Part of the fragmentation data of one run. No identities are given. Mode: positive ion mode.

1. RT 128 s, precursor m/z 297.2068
<95.088, 9> | <103.069, 9> | <105.069, 10> | <109.098, 17> | <133.107, 9> | <137.133, 17> | <145.116, 13> | <149.132, 11> | <157.114, 10> | <177.124, 15> | <190.133, 9> | <213.132, 13> | <215.199, 10> | <229.156, 12> | <239.232, 20> | <241.159, 13> | <256.258, 9> | <257.245, 100> | <258.247, 26> | <275.257, 59> | <276.257, 13> | <286.176, 10>

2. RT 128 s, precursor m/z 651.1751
<105.030, 6> | <147.046, 5> | <310.123, 5> | <327.153, 5> | <337.101, 100> | <338.105, 20> | <339.105, 13> | <365.130, 7> | <590.230, 4> | <602.436, 5>

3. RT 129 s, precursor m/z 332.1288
<105.032, 46> | <149.058, 100> | <150.062, 17> | <277.174, 6> | <315.142, 4>

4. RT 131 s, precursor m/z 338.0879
<105.030, 43> | <114.089, 53> | <125.130, 43> | <129.057, 41> | <152.148, 41> | <168.979, 47> | <170.151, 41> | <177.006, 43> | <180.082, 41> | <184.174, 41> | <195.077, 45> | <239.238, 73> | <240.233, 41> | <259.258, 43> | <263.275, 41> | <292.276, 43> | <303.296, 41> | <309.091, 43> | <321.308, 100> | <323.110, 41> | <323.250, 45> | <331.226, 43>

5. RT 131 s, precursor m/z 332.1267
<105.032, 30> | <149.058, 100> | <150.062, 13>

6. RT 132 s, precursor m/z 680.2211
<167.056, 5> | <269.033, 5> | <337.102, 66> | <338.105, 12> | <339.106, 4> | <346.165, 5> | <364.175, 5> | <365.135, 100> | <366.139, 19> | <367.145, 13> | <393.316, 5> | <394.094, 5> | <445.112, 5> | <451.422, 5> | <592.866, 6> | <595.425, 5>

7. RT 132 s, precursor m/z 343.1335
<105.032, 35> | <111.119, 4> | <135.008, 4> | <163.074, 100> | <164.076, 11> | <327.207, 7> | <341.296, 5>

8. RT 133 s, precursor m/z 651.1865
<105.033, 11> | <154.054, 6> | <259.118, 6> | <261.109, 6> | <291.770, 6> | <301.036, 6> | <332.215, 6> | <337.102, 100> | <338.108, 22> | <339.109, 5> | <365.135, 15> | <366.139, 6> | <377.023, 5> | <381.006, 6> | <456.450, 6> | <571.097, 6> | <595.173, 9>

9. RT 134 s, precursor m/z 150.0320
<93.069, 18> | <105.032, 100> | <108.041, 18> | <110.018, 18> | <121.028, 15> | <147.998, 15>

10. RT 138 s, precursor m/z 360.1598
<105.032, 24> | <116.052, 19> | <118.045, 4> | <163.074, 100> | <164.077, 7> | <165.083, 4>

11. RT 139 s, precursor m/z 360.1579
<105.033, 21> | <116.051, 12> | <163.074, 100> | <164.077, 14>

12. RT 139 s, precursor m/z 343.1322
<105.032, 69> | <106.039, 7> | <110.013, 8> | <131.045, 7> | <149.001, 7> | <159.034, 8> | <163.074, 100> | <164.073, 14> | <181.046, 7> | <186.002, 8> | <190.122, 6> | <258.932, 7> | <261.019, 5> | <265.011, 6> | <297.174, 6> | <303.019, 7> | <305.193, 7> | <319.162, 6> | <320.015, 7> | <328.082, 6> | <341.270, 7>

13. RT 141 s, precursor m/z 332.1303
<105.032, 24> | <149.059, 100> | <150.061, 22>

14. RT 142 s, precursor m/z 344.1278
<104.961, 7> | <105.032, 60> | <106.032, 6> | <107.043, 6> | <121.065, 6> | <159.087, 6> | <163.075, 100> | <164.079, 7> | <169.033, 7> | <185.094, 6> | <193.080, 6> | <213.126, 11> | <221.086, 6> | <222.068, 7> | <239.142, 12> | <261.061, 6> | <272.179, 7> | <273.059, 6> | <275.284, 7> | <291.191, 6> | <295.190, 6> | <304.866, 8>

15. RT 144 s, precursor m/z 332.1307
<105.032, 30> | <106.035, 5> | <149.059, 100> | <150.063, 14>

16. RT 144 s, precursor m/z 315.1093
<105.031, 35> | <106.033, 11> | <134.065, 6> | <149.059, 100> | <150.060, 25> | <163.069, 7> | <177.092, 7> | <219.047, 8> | <224.061, 8> | <239.157, 6> | <255.209, 7> | <256.927, 7> | <269.268, 6> | <273.036, 7> | <274.098, 7> | <279.134, 7> | <290.017, 7> | <292.028, 7> | <292.916, 7> | <297.291, 7> | <300.160, 8> | <313.086, 7>

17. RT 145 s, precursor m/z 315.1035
<105.032, 21> | <106.036, 7> | <113.068, 7> | <125.092, 7> | <133.063, 8> | <149.058, 100> | <150.060, 18> | <155.102, 7> | <157.080, 6> | <157.135, 7> | <160.119, 6> | <163.076, 7> | <164.912, 6> | <181.049, 7> | <191.052, 6> | <231.072, 6> | <233.029, 6> | <257.220, 6> | <273.065, 6> | <275.030, 8> | <291.032, 7> | <313.336, 7>

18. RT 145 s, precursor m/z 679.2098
<164.078, 8> | <203.069, 6> | <217.101, 6> | <266.992, 7> | <285.115, 7> | <331.226, 6> | <333.146, 6> | <337.103, 47> | <338.105, 34> | <339.113, 5> | <347.865, 6> | <362.163, 5> | <365.135, 100> | <366.133, 34> | <367.143, 11> | <368.151, 6> | <372.040, 8> | <443.118, 7> | <484.058, 6> | <485.283, 5> | <521.607, 6> | <610.112, 7>

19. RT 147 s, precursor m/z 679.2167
<149.064, 6> | <163.072, 6> | <213.109, 6> | <223.073, 7> | <265.004, 5> | <269.101, 7> | <278.775, 6> | <317.120, 6> | <320.104, 7> | <325.319, 6> | <334.178, 7> | <337.105, 70> | <338.109, 25> | <343.149, 6> | <361.180, 5> | <365.134, 100> | <366.138, 22> | <544.711, 6> | <561.162, 6> | <576.984, 5> | <601.139, 6> | <605.740, 5>

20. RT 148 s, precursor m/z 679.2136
<187.010, 4> | <253.908, 5> | <258.971, 5> | <265.895, 4> | <332.190, 4> | <334.091, 5> | <336.155, 4> | <337.103, 62> | <338.107, 22> | <339.106, 7> | <365.135, 100> | <366.137, 47> | <376.213, 4> | <413.262, 5> | <419.132, 5> | <448.255, 5> | <469.160, 6> | <489.083, 5> | <530.133, 4> | <550.135, 4> | <633.672, 5> | <664.154, 4>

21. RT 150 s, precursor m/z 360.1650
<105.032, 22> | <106.035, 9> | <116.052, 24> | <118.048, 7> | <150.141, 4> | <163.074, 100> | <164.075, 19>

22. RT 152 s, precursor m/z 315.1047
<105.032, 14> | <149.059, 100> | <150.061, 11>

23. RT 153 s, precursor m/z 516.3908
<91.052, 6> | <115.015, 6> | <121.100, 6> | <143.015, 100> | <144.024, 6> | <145.011, 7> | <161.024, 15> | <163.076, 6> | <175.033, 6> | <177.080, 6> | <213.042, 6> | <239.144, 6> | <249.006, 6> | <271.094, 6> | <287.197, 6> | <295.224, 7> | <329.212, 37> | <330.212, 18> | <331.211, 9> | <347.209, 7> | <347.236, 13> | <436.143, 6>

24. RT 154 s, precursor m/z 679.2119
<105.035, 5> | <163.071, 5> | <207.057, 5> | <211.070, 5> | <271.029, 5> | <271.071, 5> | <279.981, 7> | <327.157, 5> | <337.104, 69> | <338.106, 14> | <339.111, 7> | <339.242, 5> | <365.133, 100> | <365.182, 5> | <366.139, 18> | <367.144, 6> | <395.069, 5> | <440.973, 5> | <478.109, 5> | <523.398, 5> | <616.360, 5> | <652.477, 6>

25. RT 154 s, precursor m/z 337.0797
<95.014, 27> | <107.084, 25> | <108.973, 24> | <111.041, 27> | <111.117, 28> | <121.098, 25> | <122.104, 24> | <125.132, 36> | <128.058, 28> | <128.105, 25> | <142.124, 28> | <149.129, 49> | <153.125, 25> | <157.087, 24> | <172.133, 24> | <186.002, 29> | <207.205, 24> | <209.188, 24> | <235.094, 24> | <257.243, 100> | <261.257, 25> | <299.064, 30>

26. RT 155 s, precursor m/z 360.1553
<105.033, 22> | <116.053, 7> | <163.074, 100> | <164.076, 22>

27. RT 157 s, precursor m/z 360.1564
<105.033, 19> | <116.052, 9> | <163.074, 100> | <164.079, 11>

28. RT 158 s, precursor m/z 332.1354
<105.033, 45> | <117.996, 4> | <139.118, 5> | <149.059, 100> | <150.060, 16> | <286.163, 4>

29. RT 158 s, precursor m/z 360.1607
<105.033, 29> | <106.037, 9> | <116.052, 16> | <118.049, 4> | <163.074, 100> | <164.078, 19> | <358.254, 5>

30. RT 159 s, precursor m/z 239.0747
<93.070, 25> | <105.030, 39> | <107.087, 25> | <110.101, 22> | <120.080, 32> | <121.063, 100> | <121.102, 37> | <133.101, 40> | <137.095, 23> | <141.052, 26> | <149.093, 22> | <157.104, 25> | <159.084, 24> | <161.097, 23> | <163.073, 34> | <164.076, 62> | <168.072, 25> | <170.995, 24> | <173.097, 30> | <192.099, 25> | <199.105, 23> | <237.095, 25>

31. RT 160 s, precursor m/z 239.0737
<91.056, 72> | <95.085, 31> | <105.035, 54> | <105.065, 28> | <107.045, 36> | <110.104, 30> | <115.053, 31> | <120.079, 33> | <121.063, 100> | <121.102, 31> | <123.077, 46> | <133.100, 70> | <135.118, 31> | <161.098, 31> | <163.072, 77> | <164.074, 31> | <189.090, 31> | <190.094, 35> | <192.095, 58> | <197.959, 33> | <229.037, 31> | <234.007, 30>

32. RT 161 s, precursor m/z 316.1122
<85.072, 6> | <105.033, 14> | <106.031, 10> | <112.922, 5> | <123.117, 6> | <145.066, 6> | <147.118, 6> | <149.058, 100> | <150.063, 16> | <165.050, 5> | <172.117, 6> | <181.050, 7> | <204.053, 8> | <218.071, 6> | <219.097, 7> | <232.883, 6> | <239.086, 6> | <241.091, 8> | <255.005, 6> | <280.081, 6> | <293.903, 6> | <305.102, 6>

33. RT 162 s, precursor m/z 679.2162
<84.894, 7> | <115.077, 5> | <116.049, 6> | <149.054, 5> | <151.033, 7> | <152.042, 5> | <295.084, 6> | <306.977, 5> | <328.118, 6> | <337.103, 68> | <338.105, 32> | <339.062, 5> | <347.286, 5> | <360.187, 5> | <364.175, 5> | <365.134, 100> | <366.136, 33> | <368.150, 5> | <491.271, 6> | <623.394, 5> | <636.211, 5> | <666.682, 6>

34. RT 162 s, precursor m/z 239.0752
<95.085, 36> | <97.099, 30> | <97.991, 30> | <105.034, 28> | <107.085, 28> | <111.108, 36> | <120.083, 36> | <121.065, 100> | <125.130, 30> | <128.063, 54> | <138.067, 31> | <145.064, 54> | <159.077, 32> | <164.077, 38> | <166.089, 30> | <185.130, 30> | <191.101, 35> | <203.108, 34> | <208.112, 36> | <209.096, 31> | <219.086, 31> | <220.064, 42>

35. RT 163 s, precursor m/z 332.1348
<105.032, 22> | <149.058, 100> | <150.062, 15>

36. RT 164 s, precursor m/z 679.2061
<227.070, 4> | <268.158, 5> | <291.037, 5> | <333.139, 5> | <333.956, 4> | <337.103, 74> | <338.108, 19> | <338.233, 5> | <365.134, 100> | <366.137, 33> | <367.140, 4> | <385.122, 4> | <417.236, 5> | <578.073, 5> | <631.481, 4>

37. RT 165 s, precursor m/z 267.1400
<94.075, 32> | <109.100, 43> | <123.113, 33> | <128.063, 37> | <128.989, 32> | <131.086, 32> | <133.102, 35> | <145.064, 33> | <153.125, 32> | <165.162, 38> | <174.058, 33> | <180.149, 37> | <199.074, 38> | <205.040, 37> | <217.081, 38> | <229.211, 100> | <230.882, 33> | <232.186, 42> | <249.109, 37> | <251.084, 33> | <265.099, 82> | <265.133, 45>

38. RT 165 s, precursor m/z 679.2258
<327.110, 4> | <337.105, 20> | <338.109, 5> | <365.134, 100> | <365.184, 10> | <365.219, 4> | <366.138, 29> | <367.139, 6> | <436.081, 4>

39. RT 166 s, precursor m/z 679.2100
<106.039, 4> | <181.049, 5> | <337.103, 55> | <337.172, 4> | <338.105, 9> | <365.134, 100> | <366.138, 16> | <367.137, 6> | <367.190, 5> | <517.189, 4> | <524.786, 4>

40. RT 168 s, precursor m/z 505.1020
<107.051, 69> | <111.054, 62> | <145.050, 64> | <171.130, 51> | <181.046, 59> | <199.172, 54> | <219.103, 56> | <227.208, 54> | <254.251, 72> | <256.233, 54> | <261.109, 51> | <267.154, 97> | <329.250, 56> | <334.178, 54> | <345.097, 54> | <354.985, 59> | <359.045, 62> | <365.134, 100> | <436.135, 62> | <493.225, 64> | <503.152, 54> | <503.304, 54>

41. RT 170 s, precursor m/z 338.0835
<109.029, 56> | <112.996, 63> | <125.128, 51> | <152.011, 100> | <155.058, 58> | <170.161, 53> | <181.087, 58> | <215.023, 60> | <239.240, 49> | <267.203, 58> | <286.092, 56> | <286.223, 53> | <290.328, 51> | <302.192, 51> | <303.725, 56> | <319.079, 100> | <321.072, 51> | <321.243, 51> | <321.314, 79> | <332.080, 53> | <336.078, 49> | <336.192, 49>

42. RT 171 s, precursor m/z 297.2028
<95.086, 8> | <97.101, 9> | <127.088, 8> | <137.134, 8> | <158.997, 7> | <168.083, 8> | <177.125, 17> | <210.095, 8> | <211.241, 8> | <216.097, 11> | <231.142, 8> | <239.089, 10> | <241.153, 18> | <242.153, 8> | <249.081, 8> | <254.051, 8> | <257.245, 100> | <258.249, 22> | <273.969, 8> | <275.257, 35> | <276.256, 8> | <281.187, 10>

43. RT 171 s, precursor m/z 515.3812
<130.155, 10> | <137.060, 11> | <143.015, 100> | <144.023, 13> | <145.013, 10> | <161.024, 25> | <172.120, 9> | <179.038, 9> | <189.169, 11> | <198.060, 9> | <221.029, 8> | <235.006, 8> | <243.229, 8> | <247.167, 10> | <258.056, 8> | <307.040, 11> | <313.089, 10> | <329.212, 86> | <331.209, 14> | <334.033, 9> | <376.197, 9> | <381.122, 9>

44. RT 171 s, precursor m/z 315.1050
<105.031, 43> | <106.033, 13> | <107.049, 7> | <110.065, 7> | <127.052, 7> | <127.106, 6> | <133.065, 12> | <149.059, 100> | <150.061, 9> | <151.068, 6> | <177.088, 12> | <202.115, 7> | <213.054, 6> | <224.194, 7> | <229.081, 6> | <233.108, 8> | <254.977, 7> | <257.236, 7> | <268.172, 7> | <291.108, 7> | <297.236, 7> | <311.199, 9>

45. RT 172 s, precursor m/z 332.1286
<105.032, 40> | <149.058, 100> | <150.061, 15> | <317.311, 4>

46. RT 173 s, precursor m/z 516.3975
<115.019, 19> | <115.045, 8> | <119.045, 9> | <143.014, 30> | <147.049, 9> | <161.024, 9> | <193.050, 9> | <219.215, 9> | <267.024, 8> | <268.162, 9> | <271.094, 10> | <275.208, 11> | <329.163, 8> | <329.216, 100> | <330.217, 19> | <343.050, 9> | <343.108, 9> | <347.228, 12> | <348.226, 11> | <349.104, 9> | <489.074, 8> | <513.368, 12>

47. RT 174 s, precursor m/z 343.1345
<94.073, 5> | <105.032, 41> | <106.034, 10> | <107.040, 5> | <123.037, 6> | <133.065, 5> | <137.061, 9> | <163.074, 100> | <164.076, 12> | <175.077, 8> | <187.067, 5> | <195.074, 5> | <199.060, 6> | <219.065, 5> | <241.975, 5> | <248.830, 5> | <249.065, 5> | <258.254, 8> | <291.196, 5> | <299.093, 5> | <321.193, 5> | <325.082, 6>

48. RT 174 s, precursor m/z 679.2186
<218.024, 5> | <323.217, 4> | <337.103, 55> | <337.154, 5> | <338.106, 9> | <339.103, 4> | <365.133, 100> | <366.136, 18> | <411.203, 5> | <518.145, 4> | <575.705, 4> | <625.237, 4>

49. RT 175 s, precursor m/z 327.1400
<111.115, 15> | <114.140, 11> | <117.088, 17> | <122.032, 15> | <137.056, 29> | <143.083, 12> | <147.983, 12> | <161.099, 11> | <173.113, 11> | <192.079, 11> | <201.178, 13> | <253.041, 13> | <282.086, 11> | <285.275, 100> | <286.278, 25> | <293.286, 15> | <295.133, 23> | <296.135, 13> | <303.287, 39> | <304.293, 11> | <325.202, 14> | <327.144, 12>

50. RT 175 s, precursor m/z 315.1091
<105.034, 32> | <107.048, 6> | <117.037, 6> | <133.062, 6> | <142.074, 6> | <147.037, 6> | <149.058, 100> | <150.060, 17> | <177.096, 6> | <190.125, 6> | <195.022, 6> | <196.951, 6> | <210.009, 6> | <248.993, 6> | <256.220, 6> | <263.080, 6> | <285.225, 6> | <287.166, 6> | <290.013, 6> | <290.278, 7> | <293.188, 6> | <313.265, 7>

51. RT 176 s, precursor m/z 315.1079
<105.033, 24> | <117.090, 7> | <126.073, 6> | <128.060, 6> | <149.025, 7> | <149.058, 100> | <150.062, 12> | <151.034, 6> | <151.065, 6> | <163.043, 7> | <183.101, 7> | <204.005, 6> | <212.068, 7> | <215.026, 7> | <263.079, 6> | <269.094, 7> | <271.255, 6> | <281.164, 8> | <282.215, 6> | <291.081, 7> | <295.083, 7> | <297.126, 6>

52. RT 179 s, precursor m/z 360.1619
<105.032, 27> | <116.051, 15> | <163.074, 100> | <164.078, 13>

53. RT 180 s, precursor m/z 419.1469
<115.053, 15> | <116.051, 43> | <145.063, 32> | <156.055, 17> | <167.068, 28> | <172.112, 41> | <173.058, 43> | <173.116, 17> | <190.060, 27> | <191.064, 19> | <205.084, 100> | <206.085, 27> | <217.085, 40> | <219.101, 22> | <235.095, 47> | <247.094, 16> | <265.104, 40> | <330.108, 26> | <331.114, 16> | <351.122, 19> | <383.148, 30> | <401.157, 27>

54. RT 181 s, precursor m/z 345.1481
<105.032, 28> | <121.062, 5> | <145.066, 4> | <163.074, 100> | <164.076, 12> | <173.096, 10> | <177.090, 11> | <181.048, 5> | <195.100, 4> | <221.117, 6> | <239.140, 6> | <309.235, 5>

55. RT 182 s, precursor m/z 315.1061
<97.062, 6> | <105.032, 34> | <133.063, 6> | <139.006, 6> | <149.058, 100> | <150.060, 31> | <152.064, 6> | <153.020, 5> | <163.076, 6> | <181.049, 6> | <245.067, 5> | <259.220, 5> | <263.077, 10> | <263.159, 5> | <269.042, 7> | <294.043, 5> | <294.684, 6> | <313.121, 5> | <313.272, 12> | <313.320, 5>

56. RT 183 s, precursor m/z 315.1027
<105.032, 27> | <105.067, 6> | <106.035, 6> | <107.047, 6> | <123.121, 8> | <133.067, 8> | <149.059, 100> | <150.062, 23> | <151.064, 5> | <153.084, 7> | <153.130, 6> | <172.121, 5> | <184.147, 6> | <201.051, 5> | <245.064, 6> | <251.819, 6> | <253.196, 6> | <275.258, 7> | <277.092, 5> | <280.081, 6> | <288.158, 6> | <298.008, 7>

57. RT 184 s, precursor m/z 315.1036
<104.878, 6> | <105.033, 51> | <107.051, 7> | <121.061, 7> | <134.067, 7> | <149.058, 100> | <150.062, 35> | <173.118, 8> | <179.147, 7> | <189.125, 10> | <213.048, 8> | <223.068, 8> | <230.985, 10> | <242.034, 9> | <263.163, 7> | <274.144, 8> | <279.146, 8> | <279.230, 10> | <283.154, 7> | <289.076, 8> | <290.274, 9> | <297.162, 8>

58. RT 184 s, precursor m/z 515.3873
<115.021, 23> | <143.015, 100> | <143.055, 9> | <144.020, 10> | <151.035, 9> | <160.987, 9> | <172.117, 15> | <173.080, 9> | <173.115, 13> | <185.078, 9> | <185.983, 9> | <204.065, 9> | <218.941, 8> | <251.059, 9> | <313.086, 9> | <314.107, 8> | <329.211, 55> | <330.218, 16> | <349.213, 10> | <365.143, 8> | <417.151, 9> | <427.131, 8>

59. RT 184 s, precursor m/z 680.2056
<95.082, 5> | <139.071, 5> | <220.982, 5> | <250.096, 5> | <253.073, 5> | <262.016, 5> | <337.102, 73> | <338.105, 14> | <347.175, 5> | <364.376, 5> | <365.134, 100> | <366.138, 42> | <367.136, 7> | <367.201, 9> | <371.074, 5> | <397.218, 5> | <534.008, 5> | <557.190, 5> | <565.092, 5> | <585.199, 5> | <621.341, 5> | <678.350, 5>

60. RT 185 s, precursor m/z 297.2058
<89.069, 11> | <96.089, 10> | <105.069, 9> | <121.063, 10> | <133.063, 17> | <145.117, 11> | <149.130, 11> | <163.150, 10> | <173.094, 12> | <176.118, 10> | <177.131, 11> | <221.227, 10> | <233.208, 9> | <239.086, 10> | <239.244, 18> | <241.155, 15> | <257.246, 100> | <258.252, 29> | <275.254, 34> | <276.263, 14> | <278.115, 10> | <279.157, 13>

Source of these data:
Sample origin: Homo sapiens
MS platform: maXis
Material: skin swab
Dataset: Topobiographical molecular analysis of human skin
